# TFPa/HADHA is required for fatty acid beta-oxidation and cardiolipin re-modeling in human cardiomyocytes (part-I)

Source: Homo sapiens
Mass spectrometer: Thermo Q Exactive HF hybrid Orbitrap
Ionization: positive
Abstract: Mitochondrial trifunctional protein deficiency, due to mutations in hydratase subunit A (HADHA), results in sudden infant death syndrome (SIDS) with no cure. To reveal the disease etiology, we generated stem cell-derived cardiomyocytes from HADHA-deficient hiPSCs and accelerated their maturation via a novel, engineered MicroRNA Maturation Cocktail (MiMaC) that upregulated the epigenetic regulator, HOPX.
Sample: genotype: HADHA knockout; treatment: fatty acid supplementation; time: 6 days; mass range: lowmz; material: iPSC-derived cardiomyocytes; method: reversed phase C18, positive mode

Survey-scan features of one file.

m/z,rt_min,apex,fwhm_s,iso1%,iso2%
918.704,9.84,3.1e5,7,-,-
852.800,9.84,2.5e5,2,42,-
981.867,9.85,6.6e5,5,37,-
865.805,9.85,5.0e5,5,34,-
878.817,9.85,5.0e5,6,53,-
214.074,9.85,4.3e5,18,-,-
968.855,9.85,4.0e5,4,-,-
964.830,9.85,2.5e5,2,-,-
668.656,9.85,2.2e5,3,-,-
938.813,9.85,2.2e5,2,64,-
953.757,9.88,1.6e6,6,62,24
1006.880,9.88,9.3e5,5,72,24
864.802,9.88,8.1e5,5,-,-
952.829,9.88,4.2e5,6,56,-
797.734,9.88,3.3e5,4,-,-
1032.895,9.88,2.9e5,3,-,-
966.849,9.88,1.7e6,5,63,-
992.864,9.88,1.6e6,5,66,27
980.863,9.88,8.9e5,6,-,-
1018.879,9.88,4.6e5,5,82,33
943.715,9.88,4.5e5,6,74,-
601.519,9.88,3.9e5,7,53,-
917.699,9.88,3.8e5,7,-,-
978.847,9.88,3.2e5,5,67,-
603.534,9.88,3.0e5,3,31,-
900.784,9.88,2.7e5,4,-,-
230.692,9.88,2.6e5,5,-,-
904.735,9.88,2.6e5,2,-,-
224.188,9.88,2.5e5,5,-,-
877.803,9.88,2.2e5,7,-,-
985.701,9.88,1.9e5,3,-,-
230.943,9.88,1.9e5,3,-,-
905.836,9.89,6.3e5,7,-,-
283.274,9.90,3.8e5,75,-,-
1033.899,9.90,2.4e5,5,-,-
214.109,9.90,2.8e5,11,-,-
904.832,9.91,1.1e6,6,-,-
205.181,9.91,2.2e5,7,-,-
906.839,9.91,2.0e5,6,-,-
890.817,9.92,2.0e6,6,59,22
368.270,9.92,2.4e5,7,-,-
218.084,9.92,1.8e5,12,-,-
841.668,9.93,3.0e5,6,-,-
142.996,9.93,1.9e5,6,-,-
930.847,9.94,1.6e6,6,-,-
850.769,9.94,4.1e5,5,-,-
888.801,9.94,3.2e5,3,-,-
825.817,9.94,2.1e5,4,-,-
980.774,9.95,3.6e5,4,-,-
909.668,9.95,2.3e5,3,-,-
919.841,9.95,2.0e5,4,-,-
842.672,9.95,1.9e5,6,-,-
265.144,9.96,3.6e5,4,-,-
149.016,9.96,1.9e5,6,-,-
931.851,9.97,1.1e6,6,35,-
867.684,9.97,4.9e5,6,74,-
889.804,9.97,2.3e5,4,-,-
910.671,9.97,2.2e5,3,84,-
129.102,9.97,7.0e5,25,-,-
726.697,9.97,5.4e5,4,53,-
979.773,9.97,4.9e5,4,-,-
211.685,9.97,4.5e5,5,-,-
903.818,9.97,4.0e5,5,-,-
453.430,9.97,3.7e5,4,28,-
936.687,9.97,3.3e5,5,62,-
211.691,9.97,2.8e5,5,-,-
211.936,9.97,2.8e5,5,-,-
190.050,9.97,2.1e5,3,-,-
192.074,9.97,2.1e5,3,-,-
893.699,9.98,8.6e5,6,53,-
752.712,9.99,1.0e6,4,45,7
962.703,9.99,3.2e5,3,-,-
479.446,9.99,2.8e5,3,-,-
210.058,9.99,2.6e5,5,-,-
218.188,9.99,8.6e5,5,16,-
928.831,9.99,8.3e5,6,76,-
218.195,9.99,5.5e5,5,-,-
218.439,9.99,5.3e5,5,-,-
884.770,9.99,3.9e5,5,52,25
218.446,9.99,3.2e5,5,-,-
913.796,9.99,2.5e5,4,-,-
935.683,10.00,4.8e5,5,-,-
914.815,10.00,4.5e5,5,68,-
224.943,10.00,3.6e5,5,-,-
910.785,10.00,3.5e5,3,-,-
170.096,10.00,2.9e5,42,-,-
858.755,10.00,2.7e5,5,-,-
224.692,10.01,5.9e5,5,20,-
224.699,10.01,3.6e5,5,-,-
166.097,10.01,2.5e5,10,-,-
895.702,10.01,2.3e5,3,-,-
159.030,10.02,7.3e5,32,-,-
690.618,10.02,5.4e5,5,56,-
214.074,10.02,4.3e5,10,-,-
214.147,10.02,1.9e5,3,-,-
919.715,10.02,6.9e5,10,-,-
961.699,10.02,3.3e5,5,-,-
224.950,10.02,2.0e5,5,-,-
971.728,10.02,1.9e5,2,49,-
369.351,10.03,7.5e5,5,30,-
982.879,10.04,1.9e6,5,68,24
955.851,10.04,4.2e5,7,-,-
778.728,10.04,2.3e5,3,-,-
214.070,10.04,2.1e5,3,-,-
911.789,10.04,2.1e5,5,49,-
963.700,10.04,2.0e5,4,-,-
1000.832,10.04,1.1e6,6,79,-
920.718,10.04,4.6e5,4,40,-
940.833,10.04,4.1e5,5,59,-
716.634,10.04,3.2e5,4,61,-
901.725,10.04,3.1e5,4,-,-
782.724,10.05,2.0e5,3,-,-
226.951,10.06,3.0e5,10,-,-
214.110,10.06,2.4e5,4,-,-
301.194,10.07,2.1e5,5,-,-
214.954,10.07,3.2e5,2,-,-
213.230,10.07,3.0e5,2,-,-
130.164,10.07,2.9e5,15,-,-
936.801,10.08,1.8e5,4,38,-
954.761,10.09,7.3e5,8,-,-
979.773,10.09,6.6e5,5,81,23
928.745,10.09,6.2e5,5,-,-
808.739,10.09,5.5e5,5,37,-
1002.839,10.09,3.4e5,6,-,-
992.864,10.09,2.7e5,3,93,-
1005.788,10.09,2.4e5,2,-,-
1044.896,10.09,2.2e5,3,74,-
682.671,10.09,2.0e5,8,-,-
1018.879,10.10,2.6e5,5,89,-
210.315,10.10,1.8e5,2,-,-
153.139,10.10,2.6e5,8,-,-
227.206,10.10,2.2e5,5,-,-
214.102,10.12,1.1e6,4,-,-
214.032,10.12,2.5e5,7,-,-
209.081,10.13,1.6e6,13,14,-
191.070,10.13,1.4e6,23,-,-
821.742,10.13,1.4e6,5,26,5
834.755,10.13,1.1e6,3,61,16
124.087,10.13,3.5e5,72,-,-
946.733,10.13,3.4e5,3,-,-
839.710,10.13,3.0e5,2,58,-
890.817,10.13,2.9e5,4,61,-
826.698,10.13,2.8e5,3,-,-
464.373,10.13,2.7e5,10,31,-
904.830,10.13,2.5e5,3,67,-
577.520,10.13,2.3e5,4,-,-
1026.847,10.13,2.1e5,3,92,-
867.684,10.13,2.0e5,3,-,-
279.145,10.14,3.6e5,12,-,-
216.923,10.14,3.1e5,6,-,-
436.342,10.14,2.9e5,4,-,-
865.726,10.14,2.7e5,4,-,-
888.796,10.14,2.1e5,2,31,-
413.266,10.15,1.1e6,10,29,-
860.770,10.15,9.3e5,5,65,24
132.138,10.15,9.1e5,119,6,-
323.197,10.15,4.0e5,11,-,-
265.144,10.15,3.2e5,14,-,-
966.844,10.15,2.1e5,3,-,-
435.322,10.15,2.1e5,3,-,-
853.849,10.15,1.9e5,3,-,-
532.440,10.15,2.9e5,15,21,-
214.109,10.15,1.8e5,4,-,-
214.080,10.16,1.0e6,8,-,-
213.231,10.16,2.2e5,4,-,-
317.115,10.17,3.0e5,6,-,-
214.073,10.18,4.7e5,11,-,-
325.221,10.18,2.5e5,2,-,-
971.740,10.19,2.0e5,4,-,-
214.102,10.21,1.1e6,3,-,-
886.785,10.22,7.2e5,11,-,-
980.864,10.22,5.8e5,7,67,-
940.831,10.22,4.0e5,6,89,-
130.165,10.22,3.0e5,13,-,-
894.702,10.22,2.9e5,2,-,-
967.847,10.22,2.5e5,4,-,-
982.879,10.23,2.4e6,6,64,26
942.848,10.23,2.3e6,5,66,27
1008.895,10.23,1.6e6,6,-,-
956.862,10.23,1.3e6,4,67,-
1020.895,10.23,1.1e6,6,74,-
996.887,10.23,9.8e5,5,-,-
224.692,10.23,8.8e5,5,-,-
954.844,10.23,8.6e5,6,50,-
879.732,10.23,7.9e5,5,17,-
231.196,10.23,7.2e5,6,-,-
945.730,10.23,5.9e5,3,-,-
224.699,10.23,5.7e5,5,-,-
1034.909,10.23,5.5e5,5,76,-
919.715,10.23,5.5e5,6,80,-
1010.902,10.23,5.0e5,6,-,-
231.203,10.23,4.2e5,5,-,-
218.188,10.23,3.6e5,4,-,-
224.950,10.23,3.6e5,5,-,-
961.698,10.23,3.5e5,2,54,32
966.844,10.23,2.6e5,3,-,-
218.195,10.23,2.4e5,4,-,-
480.396,10.23,2.3e5,12,-,-
218.440,10.23,1.9e5,4,-,-
237.700,10.23,1.9e5,7,-,-
198.177,10.23,2.6e5,6,-,-
962.816,10.23,2.4e5,4,-,-
279.141,10.25,3.7e5,14,-,-
1009.899,10.25,1.2e6,6,-,-
928.818,10.25,1.0e6,6,-,-
902.798,10.25,8.8e5,5,-,-
887.788,10.25,6.1e5,6,-,-
224.943,10.25,5.9e5,5,-,-
231.447,10.25,4.9e5,5,-,-
946.733,10.25,3.6e5,5,-,-
997.889,10.25,3.3e5,3,-,-
971.873,10.25,3.3e5,4,-,-
231.454,10.25,3.0e5,6,-,-
663.453,10.25,2.6e5,7,-,-
989.717,10.25,2.1e5,3,-,-
225.194,10.25,2.0e5,5,-,-
369.351,10.26,1.1e6,8,33,-
750.558,10.27,2.6e5,3,-,-
866.817,10.28,2.3e6,4,64,20
880.831,10.28,8.1e5,4,70,-
666.618,10.28,6.7e5,4,49,-
981.787,10.28,4.8e5,4,75,-
979.843,10.28,4.6e5,3,-,-
523.472,10.28,4.6e5,4,30,-
987.715,10.28,3.6e5,6,33,-
199.181,10.28,3.0e5,5,-,-
1022.903,10.28,2.7e5,3,-,-
801.694,10.28,1.7e6,4,53,17
879.820,10.28,4.5e5,3,-,-
304.214,10.28,4.1e5,4,-,-
214.102,10.29,1.1e6,2,-,-
142.004,10.29,3.3e5,2,-,-
214.105,10.30,4.4e5,16,-,-
125.107,10.30,6.0e5,8,-,-
880.778,10.30,4.5e5,1,-,-
195.123,10.30,3.7e5,6,-,-
130.164,10.30,2.5e5,4,-,-
151.027,10.30,2.1e5,2,-,-
205.685,10.31,8.8e5,6,-,-
205.691,10.31,5.4e5,4,-,-
843.684,10.31,5.4e5,2,54,-
906.792,10.31,5.2e5,3,80,-
864.800,10.31,4.7e5,3,47,-
205.936,10.31,4.7e5,5,-,-
205.942,10.31,2.7e5,5,-,-
549.488,10.32,6.2e5,4,45,-
214.102,10.32,8.4e5,3,-,-
170.096,10.32,3.6e5,5,-,-
863.782,10.32,3.4e5,3,-,-
911.682,10.33,3.1e5,2,-,-
578.523,10.33,2.8e5,8,-,-
921.715,10.33,2.5e5,2,-,-
912.801,10.34,1.2e6,4,69,-
938.815,10.34,8.8e5,5,76,-
905.833,10.34,8.3e5,6,-,-
869.699,10.34,7.8e5,4,61,-
890.815,10.34,7.6e5,3,47,-
216.095,10.34,7.0e5,3,-,-
212.189,10.35,2.4e6,5,19,-
212.195,10.35,1.6e6,5,15,-
212.439,10.35,1.4e6,5,-,-
575.503,10.35,1.1e6,5,45,-
551.504,10.35,9.1e5,2,37,-
212.446,10.35,8.7e5,5,-,-
819.359,10.35,2.3e5,2,-,-
874.914,10.35,6.5e5,5,-,-
889.794,10.35,5.9e5,4,-,-
961.891,10.35,2.7e5,5,-,-
895.716,10.37,8.7e5,6,-,-
917.831,10.37,4.7e5,7,-,-
941.826,10.38,4.0e5,5,-,-
218.699,10.39,2.1e6,5,20,-
218.943,10.39,2.0e6,5,-,-
225.196,10.39,1.8e6,6,21,-
930.847,10.39,1.6e6,7,77,-
218.950,10.39,1.3e6,5,-,-
225.447,10.39,1.1e6,5,-,-
225.203,10.39,1.1e6,6,21,-
986.902,10.39,9.3e5,7,-,-
896.719,10.39,7.7e5,5,-,-
577.519,10.39,7.3e5,6,-,-
915.812,10.39,7.0e5,4,-,-
225.454,10.39,6.9e5,6,-,-
601.519,10.39,6.4e5,5,-,-
167.034,10.39,4.9e5,3,-,-
867.710,10.39,3.9e5,3,-,-
1002.849,10.40,2.1e6,6,69,25
916.830,10.40,8.7e5,5,-,-
603.534,10.40,4.6e5,3,-,-
985.897,10.42,1.8e6,7,-,-
956.863,10.42,1.0e6,7,-,-
937.700,10.42,4.3e5,7,-,-
981.787,10.42,4.0e5,6,-,-
602.521,10.42,2.5e5,8,-,-
242.121,10.42,5.2e5,20,-,-
754.728,10.42,3.7e5,3,-,-
943.851,10.42,3.0e5,3,-,-
964.830,10.43,2.1e5,4,-,-
908.810,10.44,8.7e5,5,62,35
921.730,10.44,7.3e5,8,-,-
957.869,10.44,6.9e5,7,-,-
956.774,10.44,3.6e5,5,-,-
718.650,10.44,2.3e5,4,-,-
432.238,10.44,1.8e5,3,-,-
369.352,10.45,6.4e5,4,33,-
942.845,10.45,5.0e5,7,-,-
780.744,10.45,4.7e5,3,-,-
772.682,10.45,3.0e5,4,-,-
964.719,10.45,2.9e5,4,-,-
982.791,10.45,3.0e5,4,-,-
857.778,10.45,2.2e5,6,-,-
974.747,10.45,2.1e5,3,-,-
965.833,10.45,2.0e5,3,-,-
214.106,10.46,2.7e5,3,-,-
158.030,10.46,1.9e5,3,-,-
922.735,10.47,5.0e5,5,-,-
882.791,10.47,4.8e5,6,-,-
908.763,10.47,4.4e5,6,-,-
963.716,10.47,4.0e5,5,-,-
1028.865,10.47,3.8e5,7,68,-
210.084,10.47,3.1e5,3,-,-
131.156,10.47,2.2e5,10,-,-
965.719,10.47,1.9e5,5,-,-
781.746,10.47,1.8e5,4,-,-
987.906,10.47,1.8e5,3,-,-
269.226,10.48,7.1e5,3,-,-
856.776,10.48,5.2e5,5,-,-
493.408,10.48,4.4e5,17,-,-
281.165,10.48,8.9e5,17,-,-
279.141,10.48,3.6e5,13,-,-
214.033,10.48,1.9e5,7,-,-
214.071,10.49,2.4e5,4,-,-
214.101,10.50,8.8e5,3,-,-
214.074,10.50,4.9e5,12,-,-
352.248,10.50,9.2e5,17,-,-
810.755,10.50,8.9e5,5,55,8
216.095,10.50,7.4e5,16,-,-
338.233,10.50,4.9e5,15,-,-
121.028,10.50,3.8e5,13,-,-
807.763,10.50,3.6e5,3,-,-
923.735,10.50,2.4e5,6,-,-
214.147,10.50,2.2e5,2,-,-
214.109,10.50,2.2e5,3,-,-
907.848,10.50,2.1e5,3,-,-
867.742,10.51,4.1e5,7,-,-
265.144,10.51,3.4e5,13,-,-
841.725,10.52,3.8e5,4,48,-
989.730,10.52,3.4e5,4,76,-
464.374,10.52,2.9e5,12,-,-
865.797,10.52,2.1e5,2,-,-
436.342,10.52,2.0e5,3,-,-
135.084,10.53,5.6e5,17,-,-
368.270,10.53,2.5e5,7,-,-
227.206,10.53,2.0e5,10,-,-
1010.911,10.53,1.5e6,14,75,-
983.884,10.53,3.7e5,7,-,-
152.047,10.53,2.2e5,2,-,-
863.789,10.54,1.4e6,7,41,-
947.745,10.54,5.5e5,12,-,-
806.760,10.54,4.1e5,7,-,-
393.291,10.54,3.4e5,17,-,-
994.877,10.54,2.4e5,5,34,-
999.905,10.54,2.1e5,3,-,-
226.217,10.54,1.8e5,7,-,-
213.191,10.55,2.4e5,13,-,-
279.152,10.55,6.9e5,6,-,-
212.074,10.55,3.8e5,20,-,-
868.744,10.55,2.5e5,7,-,-
1009.897,10.55,2.1e5,5,-,-
371.316,10.55,2.0e5,5,-,-
982.878,10.56,5.7e5,13,-,-
447.347,10.56,2.8e5,10,-,-
862.786,10.57,2.4e6,7,-,-
926.707,10.57,2.9e5,5,-,-
238.204,10.57,2.6e5,7,-,-
353.252,10.57,2.2e5,8,-,-
710.701,10.57,2.1e5,4,-,-
974.762,10.57,2.1e5,6,-,-
969.864,10.57,2.0e5,2,-,-
888.801,10.58,2.0e6,7,60,21
858.790,10.58,7.0e5,10,74,13
1036.926,10.58,6.5e5,8,89,-
167.034,10.58,5.9e5,12,-,-
279.177,10.58,3.6e5,15,-,-
1012.920,10.58,3.6e5,7,-,-
130.163,10.58,3.2e5,16,-,-
138.091,10.58,2.7e5,6,-,-
963.715,10.58,2.5e5,5,-,-
166.098,10.58,2.5e5,4,-,-
210.084,10.58,2.4e5,9,-,-
663.454,10.58,1.8e5,9,-,-
1022.911,10.58,1.5e6,9,69,26
479.392,10.58,1.5e6,20,-,-
832.775,10.58,7.3e5,7,67,-
211.194,10.58,7.0e5,15,-,-
225.209,10.58,5.2e5,16,-,-
934.779,10.58,4.8e5,9,-,-
921.731,10.58,4.4e5,5,-,-
948.749,10.58,4.1e5,7,-,-
210.058,10.58,2.3e5,8,-,-
